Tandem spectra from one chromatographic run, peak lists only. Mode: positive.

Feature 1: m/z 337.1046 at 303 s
89.058;34 97.099;48 98.997;47 151.146;40 175.150;29 176.891;38 217.883;39 226.100;27
244.965;43 254.875;27 258.046;27 271.163;31 272.106;45 278.186;38 294.087;28 303.129;30
305.992;56 313.068;34 331.206;40 333.891;38 335.276;34 337.109;100

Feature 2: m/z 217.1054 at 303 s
132.915;3 149.014;36 151.978;26 175.106;22 176.030;12 177.980;29 180.121;40 183.039;40
191.175;38 193.871;15 195.925;12 197.009;27 197.050;12 214.941;34 217.105;100

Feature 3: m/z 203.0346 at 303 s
84.958;32 101.951;36 102.967;37 118.100;3 119.957;18 137.082;25 139.049;8 142.935;27
143.995;100 144.989;34 146.864;18 149.063;49 158.077;29 162.008;59 163.002;27 163.022;23
164.006;25 170.984;29 179.983;24 180.020;19 181.016;23 189.127;28

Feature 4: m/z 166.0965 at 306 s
84.958;93 106.029;37 124.085;100 124.110;23 125.072;42 125.093;27 125.984;99 126.062;19
141.983;39 143.992;60 147.982;33 149.084;18 154.028;37 154.982;42 160.977;31 162.013;25
163.972;20

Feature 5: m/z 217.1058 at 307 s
118.033;44 133.969;49 157.084;25 169.990;45 171.984;49 177.975;48 182.008;56 194.985;60
203.037;11 212.998;5 217.108;100

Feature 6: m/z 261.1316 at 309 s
87.041;23 112.044;26 125.027;21 133.080;26 135.004;25 143.995;16 159.011;27 162.011;29
177.127;17 195.952;16 198.006;17 203.020;18 211.909;35 216.053;15 222.035;18 225.993;15
236.948;29 237.983;21 238.023;21 238.121;17 239.929;20 261.131;100

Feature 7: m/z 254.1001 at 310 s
97.989;25 99.003;17 125.038;24 126.036;17 171.986;23 172.095;100 173.099;20 177.055;23
180.055;19 182.902;15 186.113;17 199.115;15 213.013;25 214.117;17 215.008;24 215.988;18
223.120;28 227.067;24 231.919;19 239.151;20 243.012;17 254.100;66

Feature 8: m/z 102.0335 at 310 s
79.016;47 82.022;15 88.003;13 88.023;100 90.074;7 93.961;11 97.027;50 100.028;20

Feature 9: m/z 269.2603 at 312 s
97.096;29 149.058;44 171.005;42 172.099;25 186.116;25 200.054;28 200.955;38 209.177;24
210.147;39 219.118;25 228.911;30 229.142;46 230.266;14 240.154;28 241.095;18 248.003;8
248.031;16 256.128;30 258.060;24 265.053;27 269.263;100

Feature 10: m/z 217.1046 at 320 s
88.959;14 115.071;23 120.079;19 158.077;56 159.074;17 172.101;17 194.985;20 200.831;2
207.008;33 210.891;20 217.105;100

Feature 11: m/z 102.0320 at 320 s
79.016;54 81.013;26 84.959;29 86.024;20 88.024;100 91.028;33 97.027;60 97.060;15
99.913;6 102.033;6

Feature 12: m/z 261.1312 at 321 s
113.062;19 135.078;24 143.995;21 174.819;3 180.018;27 192.142;26 200.941;32 201.999;29
202.126;25 219.165;24 221.964;18 238.889;31 238.947;10 244.163;20 254.955;18 259.172;31
261.133;100

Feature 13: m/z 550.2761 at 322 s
114.109;6 133.114;8 227.969;7 242.996;6 281.967;6 303.119;6 303.150;6 338.996;9
408.148;8 437.031;11 437.194;100 437.755;8 438.200;31 439.070;6 439.245;9 454.883;6
508.216;7 515.254;8 519.025;6 520.299;6 533.698;6 548.712;6

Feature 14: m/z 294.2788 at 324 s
93.073;23 97.097;25 105.072;24 107.070;18 135.120;19 142.038;19 142.899;19 171.142;23
185.013;27 192.969;27 198.045;17 217.810;27 230.960;18 237.061;20 237.147;22 244.002;25
252.089;18 261.999;22 265.252;22 282.883;17 292.266;17 294.281;100

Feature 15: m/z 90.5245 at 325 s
79.014;22 80.021;29 88.021;100 88.070;24 88.091;4

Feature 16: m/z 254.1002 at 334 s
113.986;24 114.092;22 131.972;20 136.078;31 141.099;14 153.107;14 172.099;100 173.101;18
193.909;28 194.993;19 195.141;16 198.101;24 210.222;14 211.136;22 214.006;16 226.109;20
235.139;18 237.183;25 241.076;22 245.102;20 251.042;15 254.098;65

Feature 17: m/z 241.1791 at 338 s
109.100;88 116.003;66 129.110;18 142.171;58 169.040;67 172.099;100 173.008;37 182.097;78
183.064;40 185.135;52 198.217;88 202.050;44 207.083;74 221.204;40 224.939;73 233.147;90
235.061;64

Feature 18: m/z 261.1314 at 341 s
98.983;17 115.052;19 144.002;14 161.018;21 163.007;14 164.042;12 179.005;22 182.913;16
186.108;18 190.023;18 196.106;19 197.003;15 215.963;14 222.006;18 229.025;19 230.025;22
232.926;14 244.046;14 253.158;29 258.999;18 259.110;17 261.133;100

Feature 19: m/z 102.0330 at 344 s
78.044;23 79.017;90 80.018;28 82.020;36 84.960;65 88.007;36 88.023;62 91.030;28
97.028;100 99.872;7 100.034;69

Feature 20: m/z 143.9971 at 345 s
84.958;86 102.015;66 102.969;51 103.940;44 104.009;100 122.011;32 131.959;95 139.996;67
140.036;36 143.997;32

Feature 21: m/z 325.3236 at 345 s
123.113;31 133.098;37 136.092;47 153.036;31 163.043;46 163.063;52 210.144;53 211.154;30
214.123;31 237.138;30 242.907;49 256.007;32 266.028;38 266.174;42 268.127;29 283.168;29
285.283;31 293.229;49 300.057;43 303.296;63 308.208;41 325.325;100

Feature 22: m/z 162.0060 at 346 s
74.905;5 84.042;66 101.951;47 102.969;49 105.039;50 107.074;56 121.090;62 139.045;44
139.980;100 143.995;52 144.991;50 160.111;5 162.006;49

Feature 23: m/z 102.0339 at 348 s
79.019;43 79.070;4 79.951;4 80.031;12 83.977;13 84.957;8 88.024;100 90.018;10
97.012;11 97.027;30 99.900;9 100.030;14 100.071;12

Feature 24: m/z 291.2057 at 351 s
113.092;23 158.119;3 161.126;29 178.027;30 207.065;24 219.174;100 220.172;21 222.897;16
224.095;8 229.135;29 234.943;29 244.958;28 249.124;21 249.972;10 252.079;8 264.860;12
273.051;27 274.225;11 287.107;12

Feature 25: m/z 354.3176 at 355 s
84.908;53 117.072;68 137.077;54 140.047;100 215.101;55 222.100;66 230.138;61 233.061;76
240.078;85 243.908;73 255.116;66 262.221;55 269.753;62 286.189;47 289.914;47 306.931;66
313.331;66 320.249;51 330.209;73 331.294;61 336.300;49 349.319;66

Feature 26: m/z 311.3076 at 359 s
90.981;55 91.057;21 125.134;37 204.142;45 212.144;45 250.226;31 251.088;51 266.918;35
267.172;18 271.230;12 275.045;33 275.236;24 278.027;26 287.050;23 291.092;45 291.215;37
293.145;23 295.235;23 296.196;28 296.915;50 309.299;23 311.311;100

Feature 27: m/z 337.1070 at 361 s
125.127;14 171.156;12 172.144;16 176.980;12 178.812;2 195.097;19 207.052;28 220.141;14
234.876;15 252.141;21 267.087;5 274.132;27 276.269;16 277.118;22 277.232;15 278.246;9
278.853;18 312.939;18 313.084;20 319.284;19 337.106;100

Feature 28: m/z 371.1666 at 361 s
109.105;16 138.137;23 182.062;22 220.014;16 220.112;25 231.082;22 235.122;20 252.018;20
254.109;25 267.929;16 295.994;19 300.075;28 318.149;22 320.305;17 328.205;22 328.883;20
345.217;33 346.214;17 348.705;28 349.217;19 369.236;19 371.164;100

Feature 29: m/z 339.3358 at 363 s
125.129;17 133.082;20 151.145;19 153.161;12 172.137;13 178.086;25 183.173;21 195.079;17
225.153;21 251.831;31 254.092;12 282.903;14 294.087;21 295.305;20 297.870;16 312.224;17
317.165;14 318.147;17 325.996;18 335.954;16 337.102;17 339.335;100

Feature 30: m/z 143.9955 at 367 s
84.956;67 91.029;32 97.991;28 102.971;36 103.951;42 109.039;11 112.026;35 121.964;100
125.987;36 127.116;31 131.028;37

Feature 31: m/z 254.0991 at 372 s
97.099;31 109.104;19 158.032;16 163.072;27 167.978;22 172.096;100 172.137;8 173.106;13
185.164;26 193.085;30 197.114;24 199.168;23 211.122;18 212.006;14 212.169;22 213.012;14
213.918;22 219.208;21 230.866;20 237.220;18 240.153;17 254.097;29

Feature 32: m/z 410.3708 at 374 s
81.067;40 177.095;41 193.184;52 204.174;51 214.052;66 239.144;57 270.871;30 275.231;56
279.176;30 300.195;81 302.970;32 310.971;58 318.029;32 321.207;34 348.183;42 348.339;45
367.882;42 368.371;39 376.324;100 391.205;50 394.337;31 395.356;40

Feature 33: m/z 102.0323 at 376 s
79.016;100 79.094;6 88.021;67 88.046;15 91.013;25 96.892;7 97.028;36 99.853;7

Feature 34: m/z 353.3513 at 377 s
86.059;22 97.048;28 107.066;19 111.056;19 116.095;17 125.133;24 186.063;19 196.080;17
213.044;29 213.192;17 251.212;17 282.281;21 284.020;19 313.289;18 313.993;19 321.267;18
323.362;20 331.299;26 332.221;25 333.214;26 349.322;17 353.354;100

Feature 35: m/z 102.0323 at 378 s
79.016;29 79.064;4 82.977;12 88.022;100 88.074;3 97.028;61 99.028;20 102.031;11

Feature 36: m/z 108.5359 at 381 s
95.028;84 97.025;92 98.014;100 98.864;34

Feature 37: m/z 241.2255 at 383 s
85.101;50 86.104;20 124.039;54 129.087;37 149.097;37 174.890;5 183.139;39 185.111;51
201.988;42 214.137;40 217.086;55 220.025;36 220.046;32 226.136;11 229.181;44 231.036;40
241.228;100

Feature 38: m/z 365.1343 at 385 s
83.019;88 101.055;83 105.070;62 124.075;62 125.131;78 140.151;78 143.997;98 169.125;86
206.980;88 210.225;69 212.013;59 252.876;55 253.246;74 264.237;53 295.223;62 309.151;95
309.186;72 322.038;100 337.351;74 348.317;50 350.327;69 363.203;69

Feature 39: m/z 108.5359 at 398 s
86.007;64 98.012;24 98.512;100

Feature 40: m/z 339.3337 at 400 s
80.954;31 167.975;25 171.136;30 178.079;28 194.124;36 225.110;21 231.942;20 234.102;22
236.928;24 261.052;19 294.279;47 296.322;22 301.140;21 309.040;37 311.274;34 315.974;30
316.066;19 316.936;35 320.062;29 321.195;21 337.107;48 339.333;100

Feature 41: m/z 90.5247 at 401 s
79.015;47 80.966;48 88.021;100 88.085;26

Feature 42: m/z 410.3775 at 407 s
81.014;51 82.026;72 100.083;57 107.963;45 119.960;47 191.143;56 195.125;47 199.184;53
202.087;56 222.190;48 295.170;48 295.888;49 297.298;69 306.233;47 311.267;54 335.198;49
341.286;47 350.336;48 351.289;49 365.387;46 376.314;61 410.379;100

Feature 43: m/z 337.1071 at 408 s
107.965;63 133.083;66 141.099;60 155.114;70 171.140;100 171.224;50 200.950;81 216.858;53
224.079;74 248.113;51 262.264;71 263.247;56 275.196;63 288.135;89 293.297;51 308.184;94
308.900;63 312.253;74 319.255;60 319.286;67 335.150;51 337.110;69

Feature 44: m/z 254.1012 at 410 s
105.070;13 125.031;24 133.082;14 145.116;24 158.017;16 167.151;22 172.098;66 173.225;19
177.917;2 179.892;2 194.076;16 197.151;13 208.135;15 213.016;18 213.981;16 231.136;21
237.135;16 238.143;13 239.151;14 254.100;100

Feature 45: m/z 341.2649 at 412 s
76.902;5 87.047;6 208.119;4 209.038;4 224.068;4 230.084;4 259.865;4 270.285;4
272.236;4 275.002;6 300.896;7 304.032;5 319.850;5 320.010;6 322.301;5 322.697;4
325.327;5 337.656;4 339.214;5 339.331;6 339.388;7 341.265;100

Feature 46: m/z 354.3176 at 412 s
87.024;32 92.055;36 97.101;99 99.060;62 101.043;37 117.080;36 127.109;43 131.090;33
155.125;30 160.153;44 172.158;36 185.047;34 211.182;42 238.212;38 239.183;34 253.213;31
295.280;40 297.237;33 313.291;49 331.303;100 349.318;38 352.356;34

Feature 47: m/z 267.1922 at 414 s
87.041;33 97.038;47 97.101;43 123.115;31 124.088;32 125.135;28 150.050;31 151.055;27
154.070;40 155.061;28 166.051;26 180.890;22 186.118;33 190.093;36 203.882;16 216.942;32
233.040;21 235.984;34 249.143;28 250.211;33 251.152;35 267.192;100

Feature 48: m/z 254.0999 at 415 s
81.027;19 87.045;48 101.059;15 135.002;15 151.060;26 159.013;17 168.138;15 172.097;100
173.104;12 175.153;24 194.081;16 196.950;12 207.168;20 210.215;17 214.115;24 219.208;15
223.117;25 223.230;10 237.146;23 237.220;23 241.128;21 252.184;15

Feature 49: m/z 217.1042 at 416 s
132.990;29 134.059;19 158.094;18 173.085;26 177.953;17 217.106;100

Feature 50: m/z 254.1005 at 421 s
81.042;2 83.016;16 87.043;24 99.041;26 99.112;23 109.098;25 112.081;27 155.057;21
159.028;35 172.098;100 173.094;15 191.140;18 194.088;26 194.844;16 197.073;20 203.139;25
210.086;19 232.907;7 239.147;15 254.101;81

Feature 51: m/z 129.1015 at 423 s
82.064;47 99.183;4 119.009;45 129.100;100

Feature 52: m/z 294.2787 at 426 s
105.067;25 107.965;27 113.058;23 121.070;41 121.101;30 143.050;26 144.984;24 171.132;15
175.113;19 181.056;27 181.080;27 181.166;20 182.053;18 194.929;20 207.077;20 208.105;22
252.272;23 254.171;26 263.104;22 291.199;17 291.287;27 294.278;100

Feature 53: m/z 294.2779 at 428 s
93.994;33 119.083;30 137.128;33 164.975;24 171.134;22 181.075;19 182.187;28 190.999;26
203.102;40 206.128;3 209.996;20 223.165;40 226.956;22 239.085;44 249.178;3 263.107;23
266.280;37 267.007;14 294.277;100

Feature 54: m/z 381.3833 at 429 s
80.945;44 107.971;50 153.166;52 154.063;46 167.070;43 167.173;49 192.895;37 199.177;46
212.978;50 213.071;34 223.218;38 269.238;39 294.308;32 307.248;37 323.302;42 335.305;40
338.348;33 343.208;37 363.294;61 373.306;50 379.317;50 381.385;100

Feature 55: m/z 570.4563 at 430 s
89.059;34 133.082;34 177.111;33 177.140;31 195.129;29 214.111;27 216.003;29 219.170;29
238.176;43 304.259;34 337.106;29 357.027;30 364.929;43 365.834;36 402.888;39 442.213;30
449.160;29 513.298;31 549.868;36 553.441;42 565.875;41 570.461;100

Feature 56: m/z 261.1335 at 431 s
143.997;17 179.181;20 180.849;100 200.857;31 219.168;35 222.240;3 246.821;3 261.133;68

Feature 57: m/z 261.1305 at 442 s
85.026;12 85.105;26 86.991;3 101.055;21 114.069;16 131.892;8 144.002;27 203.086;19
243.198;24 261.132;100

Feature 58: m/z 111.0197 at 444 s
88.003;20 88.020;77 97.010;92 97.026;71 99.013;70 100.015;100 106.013;62 107.019;48
109.017;85

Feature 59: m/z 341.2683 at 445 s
90.037;37 107.083;34 125.131;34 127.114;28 155.052;41 163.073;21 164.032;30 167.045;18
205.199;35 257.013;30 258.110;27 265.160;19 268.212;27 277.287;26 312.752;26 316.242;24
322.274;25 322.317;29 323.317;22 337.286;22 339.332;46 341.266;100

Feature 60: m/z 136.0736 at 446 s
94.896;20 117.964;21 136.074;100

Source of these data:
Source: Pan troglodytes
Mass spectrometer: maXis
Preparation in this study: Skin swabs extracted; C18 reversed-phase LC-MS/MS, positive mode, maXis qTOF.
Sample: method: C18 reversed-phase, positive mode, maXis; material: skin swab
Project: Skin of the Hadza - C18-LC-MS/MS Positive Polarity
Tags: food, honey, plants, environment
